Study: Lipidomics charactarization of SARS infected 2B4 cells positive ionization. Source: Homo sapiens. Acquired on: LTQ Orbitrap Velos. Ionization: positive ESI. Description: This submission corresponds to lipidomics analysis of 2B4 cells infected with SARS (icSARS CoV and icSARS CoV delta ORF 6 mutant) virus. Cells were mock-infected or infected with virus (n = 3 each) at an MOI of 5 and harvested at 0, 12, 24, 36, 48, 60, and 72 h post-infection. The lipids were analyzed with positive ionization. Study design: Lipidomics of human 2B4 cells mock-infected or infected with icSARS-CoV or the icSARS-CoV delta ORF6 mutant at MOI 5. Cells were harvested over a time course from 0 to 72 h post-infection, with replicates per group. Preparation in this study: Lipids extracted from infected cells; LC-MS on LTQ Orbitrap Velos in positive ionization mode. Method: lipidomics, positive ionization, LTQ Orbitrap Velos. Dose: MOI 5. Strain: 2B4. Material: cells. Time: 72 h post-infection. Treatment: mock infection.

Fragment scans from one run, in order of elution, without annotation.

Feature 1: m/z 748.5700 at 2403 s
184.072:100 185.076:26 186.077:11

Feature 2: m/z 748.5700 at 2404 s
184.014:100 185.016:29 186.019:11 359.238:6 364.213:3 388.226:4 390.289:24 730.523:6

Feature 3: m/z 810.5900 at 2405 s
184.027:100 185.004:13 185.975:2 528.282:4

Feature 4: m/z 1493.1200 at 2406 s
720.633:3 721.655:3 733.587:3 734.633:3 746.633:100 747.614:100 759.676:4 760.639:18 761.633:15 772.606:3 773.612:4 929.791:5 930.705:6 1434.111:7

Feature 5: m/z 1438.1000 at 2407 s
690.570:52 691.580:84 692.576:58 705.612:15 706.585:38 718.595:12 720.576:13 732.592:36 746.596:69 747.620:100 748.620:61 761.630:16 762.704:9 1379.111:15

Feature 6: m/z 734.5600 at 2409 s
183.998:100 185.004:26 186.017:11

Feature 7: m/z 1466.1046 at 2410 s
707.592:3 718.739:3 720.605:92 732.604:3 733.671:5 734.601:19 746.597:100 747.653:5 758.742:3 759.655:3 760.635:15 903.780:5 929.791:6 1407.132:7

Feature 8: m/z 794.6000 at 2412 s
184.056:100 185.025:21 186.014:6 611.547:2 652.627:5 653.606:34 735.555:9

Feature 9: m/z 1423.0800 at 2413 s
690.568:96 691.589:85 704.661:10 705.599:14 706.651:8 716.687:8 717.594:10 720.568:7 732.600:99 733.614:100 746.676:12 747.615:14 916.680:10 1364.088:12

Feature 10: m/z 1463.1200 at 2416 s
690.565:30 691.679:29 705.612:15 716.603:85 717.617:100 731.721:15 746.608:91 747.702:83 758.596:16 761.696:15 772.670:39 773.694:46 929.729:20 941.715:19

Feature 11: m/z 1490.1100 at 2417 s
706.625:32 718.725:6 732.601:97 746.620:18 758.632:100 772.637:19 773.672:7 784.654:38 785.659:8 798.708:5 915.720:6 941.796:6 967.803:6 1431.151:10

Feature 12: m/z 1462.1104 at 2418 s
690.586:35 704.572:10 716.581:100 730.582:13 742.653:3 746.607:95 758.594:4 760.638:13 772.628:49 786.632:7 899.720:4 929.738:8 955.666:4 1403.148:9

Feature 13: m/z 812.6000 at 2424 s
184.023:100 185.030:19 186.014:5 529.326:2 627.609:17 671.569:5 753.550:14 769.531:4 794.708:3

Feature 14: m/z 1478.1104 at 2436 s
692.545:12 693.637:22 706.625:10 720.660:14 732.595:89 746.609:100 758.695:18 759.581:6 760.709:20 772.602:12 784.755:9 785.653:9 786.734:11 1419.119:10

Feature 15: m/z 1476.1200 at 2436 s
691.589:14 692.595:100 706.594:11 717.607:11 718.627:28 758.642:21 759.654:13 760.754:10 784.657:85 785.637:21 786.630:14 798.659:18 967.687:11 1417.205:10

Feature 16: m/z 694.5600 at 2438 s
184.047:100 185.025:35 186.036:14 637.503:4 638.486:19

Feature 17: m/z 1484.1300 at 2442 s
691.616:5 692.604:69 706.626:11 718.614:14 766.654:12 767.628:6 768.618:5 792.619:100 793.625:12 794.638:9 806.666:13 875.650:5 975.770:9 1425.147:7

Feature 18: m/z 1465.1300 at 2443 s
692.596:100 693.595:78 706.597:19 707.656:16 718.630:67 719.620:56 732.618:27 733.602:27 746.588:38 747.606:53 772.620:68 773.623:75 787.642:15 1406.258:14

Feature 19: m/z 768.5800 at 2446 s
184.017:100 184.999:22 186.025:6 526.398:3 527.371:7 528.340:4 585.542:8 625.591:4 626.579:6 627.581:51 709.530:41

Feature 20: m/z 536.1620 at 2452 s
149.044:45 167.055:16 221.083:11 223.063:8 225.042:4 239.094:6 264.267:5 281.050:61 299.060:100 326.964:4 341.016:7 344.975:28 359.027:15 415.035:30

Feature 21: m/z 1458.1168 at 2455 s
691.683:4 692.587:100 693.462:3 706.603:9 716.628:4 742.578:4 766.593:76 767.602:5 768.696:3 780.616:11 875.653:4 949.651:9 1399.147:6

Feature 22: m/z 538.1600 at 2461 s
149.044:90 151.041:25 167.055:29 281.050:58 282.050:25 283.047:60 299.060:90 300.060:49 301.057:100 344.974:21 345.976:16 346.972:43 361.024:17 417.033:17

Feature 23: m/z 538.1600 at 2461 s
281.043:9 282.049:5 283.045:11 504.114:4 505.137:38 520.076:14 521.161:100

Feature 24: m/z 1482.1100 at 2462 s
690.659:12 692.685:7 704.720:3 716.597:78 717.238:3 730.635:11 766.652:100 780.653:11 790.601:6 792.667:23 851.823:2 899.791:6 949.708:7 1423.174:7

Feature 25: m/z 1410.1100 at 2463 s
692.585:100 693.592:27 694.623:13 706.647:13 716.646:9 717.611:12 718.616:98 719.603:4 720.669:4 731.769:3 732.656:15 875.709:8 901.700:9 1351.113:9

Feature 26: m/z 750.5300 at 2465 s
184.067:2 266.283:3 267.278:3 364.308:77 365.292:100 366.259:49 366.909:3 385.315:19 386.303:39 387.302:31 390.323:3 609.592:10 732.619:35

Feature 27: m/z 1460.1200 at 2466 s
692.580:73 693.597:100 694.601:55 706.624:10 707.594:10 718.607:17 742.595:12 744.706:18 766.609:40 767.617:84 768.611:69 781.623:13 782.660:13 1401.147:12

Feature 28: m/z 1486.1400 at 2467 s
692.576:62 693.605:93 694.608:43 718.596:59 719.605:79 720.602:72 766.609:72 767.605:63 768.598:50 792.616:46 793.614:100 794.633:81 807.641:16 1427.178:26

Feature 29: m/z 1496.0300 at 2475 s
692.622:18 703.625:13 704.690:63 716.651:21 730.731:49 766.728:38 780.611:55 792.690:100 793.761:39 804.725:19 806.683:25 975.871:16 976.771:35 1437.142:12

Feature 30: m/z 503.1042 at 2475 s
91.057:10 149.044:100 167.055:34 221.083:18 239.094:10 281.050:49 283.029:7 299.060:79 324.986:3 326.964:7 341.016:5 344.975:57 359.026:10 415.034:3

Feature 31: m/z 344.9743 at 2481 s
109.145:9 177.125:8 233.057:27 261.275:8 275.189:9 288.244:28 289.170:34 298.234:16 299.294:12 313.313:100 326.281:16 327.273:44 328.207:10 329.118:9

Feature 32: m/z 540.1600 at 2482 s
149.044:43 151.041:35 281.049:21 283.047:63 284.047:20 285.044:21 299.060:30 300.061:28 301.057:100 302.058:37 303.055:47 346.972:22 419.031:46 522.521:30

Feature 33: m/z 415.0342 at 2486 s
91.057:8 119.085:100 326.964:10 344.975:80 399.003:3 415.034:31

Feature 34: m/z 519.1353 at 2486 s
149.044:26 167.054:9 221.084:6 223.062:3 225.043:3 262.252:5 264.267:100 265.271:15 281.050:36 299.060:57 341.018:3 344.974:21 359.026:8 415.035:6

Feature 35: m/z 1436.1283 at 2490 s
692.616:10 716.600:5 717.717:8 718.640:100 719.600:14 720.634:9 732.639:16 744.650:12 901.764:8 1377.120:4

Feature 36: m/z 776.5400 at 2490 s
184.025:4 385.288:18 386.282:34 387.282:23 390.280:70 391.284:100 392.258:52 393.053:2 591.582:5 635.570:10 757.625:3 758.595:30

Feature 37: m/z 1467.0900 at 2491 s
694.627:21 718.690:41 719.682:62 720.645:100 721.772:48 733.591:29 734.624:26 735.678:28 746.756:38 747.687:90 748.668:44 760.700:19 774.736:22 1408.196:19

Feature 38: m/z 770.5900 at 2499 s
184.016:100 184.999:22 186.008:7 386.245:5 505.247:5 629.541:20 647.550:11 727.499:100 728.169:3

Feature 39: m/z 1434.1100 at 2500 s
692.585:22 706.583:3 716.577:60 717.567:5 718.628:100 730.675:9 732.583:10 742.598:12 744.715:6 756.623:2 899.641:8 901.783:5 925.843:2 1375.193:6

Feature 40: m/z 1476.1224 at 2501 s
692.615:15 716.618:9 717.750:8 718.632:100 732.633:26 734.615:7 744.644:20 758.627:74 759.698:8 760.722:10 772.640:19 784.724:13 941.720:12 1417.166:9

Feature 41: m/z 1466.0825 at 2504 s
693.707:18 706.609:13 718.593:54 719.604:100 720.636:63 721.711:14 732.655:27 733.665:22 734.683:44 746.610:61 747.668:76 748.729:47 760.641:22 761.747:22

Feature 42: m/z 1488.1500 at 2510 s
718.634:50 719.646:87 720.638:57 733.632:13 742.625:24 744.696:22 746.642:20 768.611:71 769.643:100 770.633:70 772.645:12 783.644:14 784.712:14 1429.164:16

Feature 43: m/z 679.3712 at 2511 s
184.041:16 185.069:2 305.313:19 322.018:31 323.319:100 538.582:2 555.513:4 567.356:14 622.504:6 623.444:84 660.866:2 661.690:17 662.393:82

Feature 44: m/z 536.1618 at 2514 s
149.044:54 167.055:19 221.083:11 223.062:6 225.042:7 281.050:62 299.060:100 344.975:35 359.027:11 415.034:8 423.206:19 424.210:6 479.269:48 480.272:17

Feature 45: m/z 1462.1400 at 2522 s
692.597:10 693.631:16 718.628:100 719.613:35 720.632:26 732.628:13 742.639:17 743.654:28 744.633:99 746.613:11 758.719:18 769.671:21 770.651:13 1403.245:11

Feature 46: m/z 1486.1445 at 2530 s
692.689:5 717.727:2 718.617:77 719.674:3 732.624:11 742.699:2 744.706:3 768.638:100 769.687:3 782.663:14 794.774:5 901.688:7 951.786:6 1427.156:5

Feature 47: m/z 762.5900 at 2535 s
184.036:100 185.006:28 186.025:10

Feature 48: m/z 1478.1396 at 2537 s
718.612:100 719.652:4 732.664:10 734.717:5 744.637:10 758.742:3 759.711:2 760.636:70 761.708:4 774.724:14 901.741:3 943.748:8 1419.152:7

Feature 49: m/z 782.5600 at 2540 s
184.033:63 599.561:19 641.610:4 723.513:100 724.169:4

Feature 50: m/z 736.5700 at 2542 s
124.999:2 184.072:100 185.076:25 186.077:11

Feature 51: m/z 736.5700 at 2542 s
184.026:100 185.001:28 186.001:10 378.257:6

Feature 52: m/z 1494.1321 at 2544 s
733.787:4 734.640:88 748.649:13 760.633:100 761.620:4 774.631:14 917.704:6 943.694:5 1435.158:5

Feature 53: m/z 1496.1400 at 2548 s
734.628:55 735.615:89 736.641:54 748.632:8 749.703:13 750.693:8 760.650:51 761.655:100 762.640:58 774.799:6 775.692:18 776.622:7 918.668:7 1437.215:12

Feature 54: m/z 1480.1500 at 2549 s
718.568:59 719.598:100 720.610:63 733.725:15 734.696:25 735.683:10 744.661:12 745.643:31 746.592:26 760.598:51 761.635:72 762.614:40 775.713:13 1421.165:15

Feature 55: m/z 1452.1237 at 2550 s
692.592:33 706.625:6 718.018:6 718.635:100 719.559:3 732.661:12 734.626:73 748.634:16 760.651:32 761.604:3 774.698:5 917.749:10 943.724:6 1393.148:9

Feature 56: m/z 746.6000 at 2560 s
184.008:100 185.006:18 186.013:6 386.238:3 605.527:7 623.552:3 703.487:42

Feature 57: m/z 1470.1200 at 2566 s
734.617:66 735.625:100 736.634:65 748.765:7 749.743:17 750.711:9 917.636:3 918.745:5 919.762:4 1411.150:6

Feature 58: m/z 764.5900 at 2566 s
124.999:2 184.072:100 185.076:41 186.077:46 187.080:10

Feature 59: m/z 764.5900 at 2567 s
184.022:100 185.029:47 186.027:53 186.999:14 623.665:10 705.630:5

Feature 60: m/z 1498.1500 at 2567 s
124.998:2 184.072:100 185.076:23 186.077:11

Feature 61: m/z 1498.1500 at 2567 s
734.606:19 735.651:69 736.640:93 737.633:55 738.665:24 750.686:14 751.700:11 760.677:28 761.657:67 762.649:100 763.651:81 764.702:25 776.685:14 1439.167:19

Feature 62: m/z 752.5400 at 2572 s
361.277:15 362.286:24 363.291:16 364.270:39 365.272:56 366.255:27 387.296:12 388.307:26 389.314:21 390.283:63 391.285:100 392.276:56 611.579:39 734.600:52

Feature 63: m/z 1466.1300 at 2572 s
704.538:10 705.606:23 706.620:95 720.679:13 732.685:23 734.613:21 760.624:100 761.627:32 762.666:16 774.673:15 917.768:8 943.719:14 944.838:12 1407.211:8

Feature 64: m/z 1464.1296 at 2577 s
703.680:7 704.612:89 718.624:11 730.628:6 734.730:6 760.645:100 761.649:10 774.671:15 887.744:6 943.713:17 944.733:14 1405.248:5

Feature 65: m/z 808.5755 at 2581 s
184.006:17 625.550:20 749.552:100 750.708:3

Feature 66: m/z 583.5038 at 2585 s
201.134:6 203.116:7 261.243:6 267.162:7 269.192:21 277.248:7 279.250:100 285.209:14 287.228:6 491.581:16 509.504:8 527.400:49 547.516:6 565.520:29

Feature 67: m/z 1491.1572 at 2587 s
704.664:8 705.620:9 730.622:35 731.628:85 744.642:4 745.719:7 760.600:100 761.624:33 774.649:10 786.761:12 787.723:9 943.702:87 944.769:5 1432.230:6

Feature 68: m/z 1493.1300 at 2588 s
731.964:14 732.632:95 733.637:77 746.710:12 747.687:10 760.629:83 761.657:100 762.653:17 774.688:13 775.700:17 943.772:14 944.740:27 945.741:20 1434.254:10

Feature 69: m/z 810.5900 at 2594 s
184.040:88 185.014:4 625.690:6 626.560:18 627.578:15 749.684:8 750.588:100 751.583:95 752.684:4

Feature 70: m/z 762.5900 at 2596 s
184.072:100 185.076:25 186.077:10

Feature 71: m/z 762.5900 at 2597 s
184.031:100 185.024:28 186.034:11

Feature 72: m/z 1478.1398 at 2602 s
692.589:7 716.777:3 717.655:4 718.606:100 732.612:12 734.608:7 744.639:13 760.642:73 761.617:6 774.645:15 786.647:5 901.742:5 943.682:9 1419.191:6

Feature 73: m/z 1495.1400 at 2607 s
733.990:3 734.609:82 735.626:85 748.622:10 749.659:12 760.618:89 761.643:100 774.674:13 775.655:14 917.718:4 918.690:6 943.725:4 944.747:6 1436.149:11

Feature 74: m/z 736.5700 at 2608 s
124.999:5 184.072:100 185.076:27 186.077:11

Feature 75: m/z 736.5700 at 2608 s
184.038:100 185.028:30 186.018:12

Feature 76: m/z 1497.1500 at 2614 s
734.589:33 735.605:82 736.648:84 737.632:35 748.632:8 749.743:14 750.731:15 760.654:40 761.628:92 762.631:100 763.708:41 775.637:15 776.660:15 1438.190:15

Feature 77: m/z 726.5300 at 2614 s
337.262:6 361.265:8 362.266:15 363.277:11 364.257:35 365.253:48 366.256:27 390.260:26 546.539:3 585.548:100 708.564:20

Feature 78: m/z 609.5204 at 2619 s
269.270:8 277.272:8 279.243:100 281.140:6 285.228:4 287.290:5 305.234:20 311.260:7 355.045:32 517.590:5 553.387:19 573.641:5 591.544:37 592.512:6

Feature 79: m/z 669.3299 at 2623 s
295.280:98 339.991:29 613.573:3 651.174:6 652.286:100 652.949:5

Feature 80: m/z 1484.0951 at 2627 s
716.622:17 722.766:16 734.618:29 735.723:90 736.720:17 747.752:13 749.732:100 750.609:30 763.731:33 764.696:16 794.708:13 804.398:13 860.732:15 1425.056:14

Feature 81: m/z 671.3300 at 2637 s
277.291:5 295.249:48 296.272:24 297.314:29 339.964:7 341.023:6 342.073:13 653.299:9 654.329:100

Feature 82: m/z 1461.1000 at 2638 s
308.073:8 668.576:5 690.759:4 693.721:4 718.675:5 719.697:12 742.584:6 744.728:12 745.636:6 769.693:13 786.685:6 858.784:5 884.731:100 910.603:4

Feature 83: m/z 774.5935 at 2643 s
184.027:100 184.997:2 198.043:9 385.262:12 390.272:37 633.562:5 731.536:10 756.590:5

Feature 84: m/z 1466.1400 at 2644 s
705.671:5 706.628:100 720.708:11 732.622:15 734.677:12 748.597:4 760.623:78 761.659:8 774.604:14 889.613:6 943.701:11 944.758:4 1407.170:6

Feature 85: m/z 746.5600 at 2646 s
184.024:100 185.032:5 186.011:2 577.570:7 605.559:14 703.500:24

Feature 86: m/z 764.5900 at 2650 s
124.999:3 184.072:100 185.076:31 186.077:36 187.080:9

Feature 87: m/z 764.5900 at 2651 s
184.025:97 185.022:40 186.020:42 187.005:11 378.279:18 379.274:13 380.312:8 386.328:5 387.295:7 609.568:8 623.575:100 705.642:6 721.570:4 746.600:7

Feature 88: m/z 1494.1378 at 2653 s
707.705:2 732.621:5 733.647:11 734.626:87 748.648:15 760.641:100 761.665:10 762.643:4 774.654:14 917.733:5 943.812:6 1435.174:7

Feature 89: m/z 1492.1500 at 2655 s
706.625:20 731.714:4 732.640:100 734.665:5 746.633:13 758.631:6 760.612:88 761.655:5 774.642:16 786.631:17 800.720:3 915.675:5 943.767:9 1433.138:7

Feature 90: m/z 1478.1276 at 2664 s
692.651:10 717.635:4 718.603:100 732.640:16 734.618:5 744.615:8 760.604:69 761.584:6 762.619:4 774.618:14 786.704:5 901.803:3 943.812:9 1419.192:7

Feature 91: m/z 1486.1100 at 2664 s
690.648:13 692.652:35 706.653:52 716.780:42 718.682:94 720.621:15 768.704:100 770.753:35 780.702:33 782.647:42 794.645:56 796.716:20 808.824:14 1427.224:13
